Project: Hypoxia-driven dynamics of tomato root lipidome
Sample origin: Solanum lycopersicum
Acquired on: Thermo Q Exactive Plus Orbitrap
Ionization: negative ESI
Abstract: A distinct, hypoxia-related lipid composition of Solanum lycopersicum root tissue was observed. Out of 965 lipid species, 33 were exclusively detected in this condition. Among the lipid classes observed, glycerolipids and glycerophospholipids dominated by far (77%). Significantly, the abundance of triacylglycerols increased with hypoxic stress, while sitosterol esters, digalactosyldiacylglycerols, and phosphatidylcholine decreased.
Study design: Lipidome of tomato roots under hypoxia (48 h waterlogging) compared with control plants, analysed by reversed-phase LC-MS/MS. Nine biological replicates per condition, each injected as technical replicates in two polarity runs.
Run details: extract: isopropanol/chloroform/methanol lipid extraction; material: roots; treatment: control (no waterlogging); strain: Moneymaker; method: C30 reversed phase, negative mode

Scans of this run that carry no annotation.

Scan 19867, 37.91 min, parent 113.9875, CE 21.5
vs > 60 % | 68.9942 69.9976
m 5–25 % | 59.0486 113.9876
w ≤ 5 % | 57.0329 97.9299

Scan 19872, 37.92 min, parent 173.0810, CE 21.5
vs > 60 % | 173.0810
s 25–60 % | 71.0464 111.0799
m 5–25 % | 68.0698 71.0398 71.0424 78.9529 112.9843 129.0910 156.8933

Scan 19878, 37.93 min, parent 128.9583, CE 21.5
vs > 60 % | 71.0442
s 25–60 % | 61.9866 71.0479 72.9745 85.0279
m 5–25 % | 59.9218 71.0368 80.0440

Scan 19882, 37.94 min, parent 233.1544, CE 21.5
vs > 60 % | 233.1541
s 25–60 % | 138.9986 200.9394 201.9401
m 5–25 % | 70.9712 112.9842 157.8843 158.8846 159.8926 188.9420
w ≤ 5 % | 52.9815 100.9242 158.8935 165.0182 204.0250

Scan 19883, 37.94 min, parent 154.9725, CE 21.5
vs > 60 % | 112.9842
m 5–25 % | 58.9899 60.9856 68.9942
w ≤ 5 % | 101.0367 111.0438

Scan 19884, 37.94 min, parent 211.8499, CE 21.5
vs > 60 % | 179.8583
s 25–60 % | 180.8583
m 5–25 % | 70.8839 118.9228 211.8479
w ≤ 5 % | 98.0758 117.9809 202.2493

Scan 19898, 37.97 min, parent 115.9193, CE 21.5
vs > 60 % | 115.9193
m 5–25 % | 99.9243

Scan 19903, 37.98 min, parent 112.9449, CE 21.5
vs > 60 % | 68.9942

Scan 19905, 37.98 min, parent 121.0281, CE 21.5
vs > 60 % | 121.0282
m 5–25 % | 71.0436 71.0477

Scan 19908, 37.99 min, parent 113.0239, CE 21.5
vs > 60 % | 68.9942
w ≤ 5 % | 59.0487

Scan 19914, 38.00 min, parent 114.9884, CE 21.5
vs > 60 % | 68.9942
s 25–60 % | 99.9243
m 5–25 % | 97.9298 114.9882

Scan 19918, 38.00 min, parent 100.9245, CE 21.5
vs > 60 % | 100.9245
m 5–25 % | 71.0439 71.0477
w ≤ 5 % | 57.0331 71.0363

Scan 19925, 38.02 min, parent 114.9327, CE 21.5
vs > 60 % | 68.9942 114.9327
s 25–60 % | 70.0224 99.9243
m 5–25 % | 69.9977 97.9296
w ≤ 5 % | 57.0423 59.0485 62.8942 86.1213 88.0237

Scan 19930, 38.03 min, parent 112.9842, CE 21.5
vs > 60 % | 68.9942
m 5–25 % | 112.9842

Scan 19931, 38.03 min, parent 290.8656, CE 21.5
vs > 60 % | 258.8756
m 5–25 % | 164.8879
w ≤ 5 % | 112.9845 258.9041 290.8657

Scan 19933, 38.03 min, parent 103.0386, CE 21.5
vs > 60 % | 57.0331
m 5–25 % | 59.0487 103.0390

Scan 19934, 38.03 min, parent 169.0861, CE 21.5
vs > 60 % | 125.0959
s 25–60 % | 169.0858
m 5–25 % | 71.0383 71.0488 125.0598
w ≤ 5 % | 85.9699

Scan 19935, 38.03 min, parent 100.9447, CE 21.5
vs > 60 % | 100.9446
w ≤ 5 % | 53.9961 57.0360 62.0892 75.9939

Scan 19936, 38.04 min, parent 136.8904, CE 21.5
vs > 60 % | 136.8905
m 5–25 % | 93.0332 93.0445
w ≤ 5 % | 62.0799 63.0897

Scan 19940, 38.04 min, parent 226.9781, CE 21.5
vs > 60 % | 112.9842
m 5–25 % | 68.9942

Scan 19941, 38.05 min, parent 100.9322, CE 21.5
vs > 60 % | 100.9320 100.9446
s 25–60 % | 99.9243 100.9244

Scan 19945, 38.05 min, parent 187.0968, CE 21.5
vs > 60 % | 187.0968
s 25–60 % | 125.0957 142.8977 143.8978 158.8922 159.8928
m 5–25 % | 99.9245 115.9196
w ≤ 5 % | 181.2185 181.8725

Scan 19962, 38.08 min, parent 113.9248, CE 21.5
vs > 60 % | 68.9942 69.9976
m 5–25 % | 59.0488 113.9250
w ≤ 5 % | 57.0329 97.9298

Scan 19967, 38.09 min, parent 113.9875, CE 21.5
vs > 60 % | 68.9942 69.9976
m 5–25 % | 113.9877
w ≤ 5 % | 57.0331 59.0487 97.9302

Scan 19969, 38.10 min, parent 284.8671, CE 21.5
vs > 60 % | 252.8770
m 5–25 % | 112.9845 158.8895
w ≤ 5 % | 87.0044 91.9290 95.8668 284.8670

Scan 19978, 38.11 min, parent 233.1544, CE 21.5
vs > 60 % | 233.1543
s 25–60 % | 138.9988 200.9394 201.9403
m 5–25 % | 112.9841 157.8842 158.8830 158.8929 159.8931 188.9418
w ≤ 5 % | 144.9512 159.0675 159.8638 164.1055 176.9400

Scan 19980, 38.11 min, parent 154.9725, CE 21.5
vs > 60 % | 112.9842
s 25–60 % | 60.9856
m 5–25 % | 58.9899 68.9942
w ≤ 5 % | 109.0638 111.0804 154.9727

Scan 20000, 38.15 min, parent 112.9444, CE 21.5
vs > 60 % | 68.9942

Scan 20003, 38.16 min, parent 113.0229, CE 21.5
vs > 60 % | 68.9942

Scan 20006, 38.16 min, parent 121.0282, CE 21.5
vs > 60 % | 121.0282
m 5–25 % | 71.0440 71.0481
w ≤ 5 % | 60.9151 94.0285

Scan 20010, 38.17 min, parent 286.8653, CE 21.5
vs > 60 % | 254.8753
m 5–25 % | 112.9843 160.8877 255.8760
w ≤ 5 % | 51.9899 81.0188 92.9269 150.8886 180.1795 184.0054

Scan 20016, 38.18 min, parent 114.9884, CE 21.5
vs > 60 % | 68.9942
s 25–60 % | 99.9242
m 5–25 % | 71.0122 71.0380 114.9886

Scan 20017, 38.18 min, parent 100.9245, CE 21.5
vs > 60 % | 100.9245
s 25–60 % | 70.0217
m 5–25 % | 70.0258

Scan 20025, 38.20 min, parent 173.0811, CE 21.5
vs > 60 % | 70.0225 173.0812
s 25–60 % | 111.0799 112.9844
m 5–25 % | 59.0122 78.9529 129.0907 156.8938

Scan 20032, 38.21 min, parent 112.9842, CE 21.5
vs > 60 % | 68.9942
m 5–25 % | 112.9842
w ≤ 5 % | 59.0487

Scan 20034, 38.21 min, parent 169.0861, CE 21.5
vs > 60 % | 125.0958
s 25–60 % | 169.0861
m 5–25 % | 52.9866 71.0374 71.0487 125.0594
w ≤ 5 % | 161.1853

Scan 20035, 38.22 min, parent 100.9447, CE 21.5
vs > 60 % | 100.9446
m 5–25 % | 70.9890
w ≤ 5 % | 52.9416 62.8997

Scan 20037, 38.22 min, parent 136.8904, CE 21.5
vs > 60 % | 136.8904
m 5–25 % | 93.0331 93.0441
w ≤ 5 % | 61.9699

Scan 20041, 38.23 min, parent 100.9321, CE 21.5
vs > 60 % | 100.9321 100.9446
s 25–60 % | 99.9244 100.9245

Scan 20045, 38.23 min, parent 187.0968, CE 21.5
vs > 60 % | 187.0967
s 25–60 % | 125.0961 158.8920 159.8928
m 5–25 % | 71.0444 71.0485 99.9245 115.9196 142.8973 143.8978

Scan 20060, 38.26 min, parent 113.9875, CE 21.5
vs > 60 % | 68.9942 69.9976
m 5–25 % | 59.0485 113.9874
w ≤ 5 % | 57.0329 97.9294

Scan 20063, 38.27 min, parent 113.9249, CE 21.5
vs > 60 % | 68.9942 69.9976
m 5–25 % | 113.9248
w ≤ 5 % | 57.0330 59.0486 97.9299

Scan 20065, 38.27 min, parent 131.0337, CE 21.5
vs > 60 % | 87.0435 99.9241 113.9246
s 25–60 % | 85.0641 131.0339
m 5–25 % | 66.9476 100.8979

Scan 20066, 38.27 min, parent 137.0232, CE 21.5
vs > 60 % | 93.0329 93.0444 137.0233
m 5–25 % | 108.0198

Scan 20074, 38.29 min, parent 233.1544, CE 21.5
vs > 60 % | 233.1543
s 25–60 % | 200.9394 201.9402
m 5–25 % | 112.9841 138.9986 157.8841 158.8831 158.8928 159.8930 188.9419
w ≤ 5 % | 107.9395 165.0186

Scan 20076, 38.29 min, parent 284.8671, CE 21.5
vs > 60 % | 252.8769
m 5–25 % | 112.9840 158.8898

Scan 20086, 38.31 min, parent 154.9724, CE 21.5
vs > 60 % | 112.9842
m 5–25 % | 58.9900 60.9856 68.9942
w ≤ 5 % | 101.0371 111.0798

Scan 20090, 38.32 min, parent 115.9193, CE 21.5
vs > 60 % | 115.9193
m 5–25 % | 99.9243

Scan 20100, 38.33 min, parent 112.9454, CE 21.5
vs > 60 % | 68.9942

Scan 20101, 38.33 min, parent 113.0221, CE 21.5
vs > 60 % | 68.9942

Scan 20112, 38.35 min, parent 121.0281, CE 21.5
vs > 60 % | 121.0283
m 5–25 % | 71.0433 71.0474
w ≤ 5 % | 74.0228 96.1288

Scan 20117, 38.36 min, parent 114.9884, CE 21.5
vs > 60 % | 68.9942 99.9243
m 5–25 % | 71.0385 97.9299
w ≤ 5 % | 57.0135

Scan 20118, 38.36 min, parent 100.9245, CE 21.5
vs > 60 % | 100.9244
w ≤ 5 % | 64.9141

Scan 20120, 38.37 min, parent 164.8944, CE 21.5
vs > 60 % | 164.8948
m 5–25 % | 121.0282
w ≤ 5 % | 58.9797 74.0250 149.0088

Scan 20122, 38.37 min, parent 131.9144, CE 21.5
vs > 60 % | 115.9193
m 5–25 % | 71.0462 99.9243 100.9321
w ≤ 5 % | 71.0423 122.0675

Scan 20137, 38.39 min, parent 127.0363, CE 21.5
vs > 60 % | 83.0488 84.9891 127.0385
s 25–60 % | 54.9798 68.9035

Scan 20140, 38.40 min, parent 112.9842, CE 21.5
vs > 60 % | 68.9942
m 5–25 % | 112.9842

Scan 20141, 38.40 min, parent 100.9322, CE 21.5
vs > 60 % | 100.9321
w ≤ 5 % | 68.9872

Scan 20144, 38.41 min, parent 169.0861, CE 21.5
vs > 60 % | 125.0959
s 25–60 % | 71.0675 169.0863
m 5–25 % | 71.0486 125.0592

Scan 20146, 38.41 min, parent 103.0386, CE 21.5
vs > 60 % | 57.0331
m 5–25 % | 53.9799 59.0486 92.9390 103.0387

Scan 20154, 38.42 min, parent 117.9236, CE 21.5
vs > 60 % | 117.9272
s 25–60 % | 99.9243
m 5–25 % | 100.9245
w ≤ 5 % | 71.0413 71.0456 101.9226

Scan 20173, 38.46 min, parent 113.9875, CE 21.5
vs > 60 % | 68.9943 69.9975 97.9298
m 5–25 % | 113.9875
w ≤ 5 % | 55.9193 61.0622

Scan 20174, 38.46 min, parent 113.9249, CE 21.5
vs > 60 % | 113.9249
m 5–25 % | 68.9942 69.9976 97.9299
